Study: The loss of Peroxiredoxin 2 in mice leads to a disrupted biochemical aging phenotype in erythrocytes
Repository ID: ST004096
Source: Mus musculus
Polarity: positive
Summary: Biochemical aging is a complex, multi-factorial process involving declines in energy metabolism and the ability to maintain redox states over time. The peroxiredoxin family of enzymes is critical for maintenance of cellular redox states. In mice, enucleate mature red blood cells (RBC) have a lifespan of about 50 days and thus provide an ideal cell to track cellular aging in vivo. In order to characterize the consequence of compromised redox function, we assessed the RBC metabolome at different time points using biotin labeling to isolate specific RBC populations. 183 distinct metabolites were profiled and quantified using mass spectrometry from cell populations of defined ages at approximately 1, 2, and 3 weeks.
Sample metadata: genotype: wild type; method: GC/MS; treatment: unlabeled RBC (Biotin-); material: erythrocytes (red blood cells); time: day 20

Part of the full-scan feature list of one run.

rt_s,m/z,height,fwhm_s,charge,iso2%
583,271.3,7.5e6,1,1,6
583,129.0,3.4e6,2,-,-
583,131.1,1.5e6,1,-,-
583,116.1,1.1e6,1,-,-
583,69.1,8.5e5,1,-,-
583,270.5,6.5e5,2,-,-
583,269.8,5.4e5,2,-,-
583,201.2,3.8e5,1,1,-
584,73.0,1.3e7,1,1,-
584,117.0,8.3e6,1,1,4
584,75.0,7.1e6,1,1,5
584,132.1,2.2e6,1,-,-
584,55.1,2.0e6,1,-,-
584,145.1,1.8e6,1,1,-
584,130.1,6.7e5,1,-,-
584,57.1,5.3e5,1,-,-
584,133.1,5.0e5,1,1,-
584,61.1,4.2e5,1,1,-
584,227.4,3.5e5,2,1,-
584,72.2,7.5e5,2,-,-
585,299.1,7.4e5,1,1,9
585,357.2,5.9e5,1,1,12
590,253.1,8.1e5,1,1,14
591,73.0,1.4e6,1,-,-
591,156.1,9.8e5,1,1,12
591,75.0,3.6e5,1,-,-
591,155.2,6.2e5,1,-,-
602,217.2,1.8e6,1,-,-
602,72.0,9.5e5,1,-,-
602,299.1,5.7e5,2,-,-
602,211.1,4.8e5,1,-,-
602,302.1,4.0e5,2,1,10
602,73.0,1.8e7,1,1,9
602,218.1,1.8e7,1,1,8
602,226.1,7.0e6,1,1,-
602,147.1,3.5e6,2,1,7
602,228.1,2.2e6,1,1,4
602,100.1,1.6e6,1,-,-
602,225.2,1.0e6,1,-,-
602,300.1,8.8e5,1,-,-
602,125.1,7.3e5,1,-,-
602,216.4,5.8e5,1,-,-
602,133.0,5.5e5,1,-,-
602,59.1,5.3e5,1,-,-
602,146.0,4.5e5,2,-,-
602,101.1,4.2e5,1,-,-
602,132.1,3.4e5,2,-,-
608,73.0,1.2e6,2,1,10
608,142.2,9.3e5,1,1,7
615,217.2,5.9e5,2,-,-
616,73.0,6.0e5,3,1,-
631,73.1,1.5e6,2,1,-
634,203.0,6.9e5,1,-,-
634,72.4,6.1e5,2,-,-
634,190.3,3.4e5,1,-,-
634,204.1,1.0e7,1,1,10
634,73.0,5.9e6,1,1,7
634,191.2,2.4e6,1,1,12
634,147.1,1.9e6,1,1,9
634,217.1,1.7e6,1,1,21
634,129.1,6.2e5,1,1,29
634,189.2,5.1e5,1,-,-
634,202.5,4.8e5,2,-,-
634,117.1,4.0e5,1,-,-
634,132.9,3.3e5,1,1,-
636,246.3,6.0e5,1,1,-
637,92.1,3.4e6,1,1,2
637,91.1,2.6e6,1,-,-
637,105.1,3.4e5,1,-,-
637,90.6,3.5e5,2,-,-
639,73.1,9.5e5,2,-,-
639,191.1,6.4e5,1,1,10
639,204.2,4.4e5,1,-,-
644,173.3,4.1e5,1,-,-
644,73.0,4.1e6,1,1,9
644,174.1,3.1e6,1,1,8
644,317.1,1.8e6,1,1,14
644,156.1,1.3e6,1,1,8
644,147.1,7.1e5,2,-,-
644,128.2,6.3e5,1,-,-
644,72.3,5.3e5,2,-,-
644,230.1,4.7e5,2,-,-
644,100.1,4.2e5,1,-,-
644,200.3,3.6e5,1,1,-
660,202.4,9.8e5,1,-,-
660,72.0,4.7e5,2,-,-
660,103.1,4.6e5,1,-,-
660,204.1,2.0e7,1,1,9
660,73.0,1.4e7,1,1,7
660,191.1,6.1e6,1,1,10
660,147.1,3.8e6,1,1,10
660,217.1,3.8e6,1,1,13
660,203.2,2.4e6,2,-,-
660,129.0,1.3e6,1,-,-
660,190.2,1.2e6,1,-,-
660,189.2,1.2e6,1,-,-
660,133.1,7.1e5,1,-,-
660,207.1,6.9e5,2,-,-
660,117.1,5.7e5,1,1,21
660,131.1,5.3e5,1,-,-
660,201.3,3.5e5,1,-,-
663,204.2,5.1e5,1,-,-
682,74.2,3.7e5,2,-,-
682,73.0,2.4e6,1,-,-
682,117.0,2.1e6,1,1,3
682,313.3,1.5e6,1,1,9
682,75.0,1.3e6,2,1,9
682,129.1,7.3e5,1,-,-
682,132.0,5.5e5,1,-,-
682,145.1,5.1e5,1,-,-
682,55.1,4.1e5,1,-,-
693,318.3,3.6e5,1,-,-
693,73.1,1.0e6,1,-,-
693,217.1,1.0e6,1,1,10
693,305.2,7.5e5,1,1,15
693,147.1,5.9e5,1,-,-
695,204.2,1.4e6,1,1,13
695,73.0,1.3e6,2,-,-
695,320.2,5.3e5,1,-,-
695,191.2,5.2e5,1,1,25
695,147.1,8.8e5,1,1,12
697,274.3,9.4e5,1,1,-
697,133.2,4.5e5,1,-,-
698,92.1,4.3e6,1,1,2
698,91.1,3.5e6,1,-,-
698,57.1,5.1e5,1,-,-
698,105.1,3.8e5,1,-,-
721,73.1,1.0e6,2,1,-
721,147.1,4.7e5,2,-,-
721,299.2,3.7e5,1,1,15
724,75.0,6.0e5,2,-,-
724,117.1,4.9e5,1,1,12
724,129.0,3.8e5,1,1,18
729,341.3,7.9e5,1,1,7
730,73.0,2.1e6,1,1,-
730,117.1,1.2e6,1,1,5
730,75.0,9.5e5,1,1,-
730,129.0,5.2e5,1,-,-
730,145.1,4.4e5,1,1,-
730,132.1,4.0e5,1,-,-
730,55.1,3.5e5,1,-,-
745,92.1,3.4e6,1,1,2
745,91.1,2.6e6,1,-,-
745,302.3,5.7e5,2,1,-
745,57.2,4.1e5,1,-,-
745,133.1,3.3e5,1,-,-
751,204.2,3.6e5,1,-,-
755,387.3,8.7e5,2,-,-
755,129.1,5.8e5,2,1,15
755,388.2,4.0e5,1,1,12
755,73.0,2.5e6,2,1,-
755,204.2,1.4e6,2,1,18
755,299.1,1.0e6,1,1,11
755,147.1,7.3e5,2,1,15
755,217.2,5.6e5,1,1,9
755,191.1,3.3e5,2,-,-
756,75.0,5.3e5,3,1,28
784,91.1,2.8e6,1,-,-
784,330.3,6.3e5,1,1,7
784,55.1,3.7e5,1,-,-
784,92.1,3.9e6,1,1,1
784,57.1,6.2e5,1,-,-
784,133.0,3.7e5,1,-,-
784,71.1,3.4e5,1,-,-
787,148.9,3.6e5,2,1,-
787,149.1,3.3e5,2,1,-
835,72.6,4.5e5,2,-,-
861,206.4,3.5e5,2,-,-
866,206.4,4.3e5,6,-,-
879,119.0,4.3e5,2,1,-
883,333.4,2.3e6,1,1,4
883,374.4,1.9e6,1,1,5
883,359.4,1.7e6,2,1,5
883,373.5,9.5e5,2,-,-
883,261.3,7.9e5,2,-,-
883,113.1,6.6e5,2,-,-
883,166.2,6.0e5,1,-,-
883,179.2,5.4e5,2,-,-
883,358.5,5.0e5,1,-,-
883,138.2,3.9e5,2,-,-
883,464.4,3.8e5,1,1,10
883,167.2,3.5e5,2,-,-
883,192.2,3.3e5,2,-,-
883,219.3,1.2e6,2,-,-
883,76.1,1.0e6,2,-,-
883,150.2,8.8e5,2,-,-
883,125.2,8.7e5,2,-,-
883,165.2,8.6e5,2,-,-
883,151.2,8.3e5,2,-,-
883,332.4,7.9e5,1,-,-
883,124.2,6.9e5,2,-,-
883,218.3,6.3e5,2,-,-
883,164.3,6.2e5,2,-,-
883,139.2,5.7e5,2,-,-
883,126.2,5.4e5,2,-,-
883,152.2,5.2e5,2,-,-
883,221.2,4.9e5,2,-,-
883,99.1,4.8e5,2,-,-
883,153.2,4.7e5,2,-,-
883,112.3,4.6e5,2,-,-
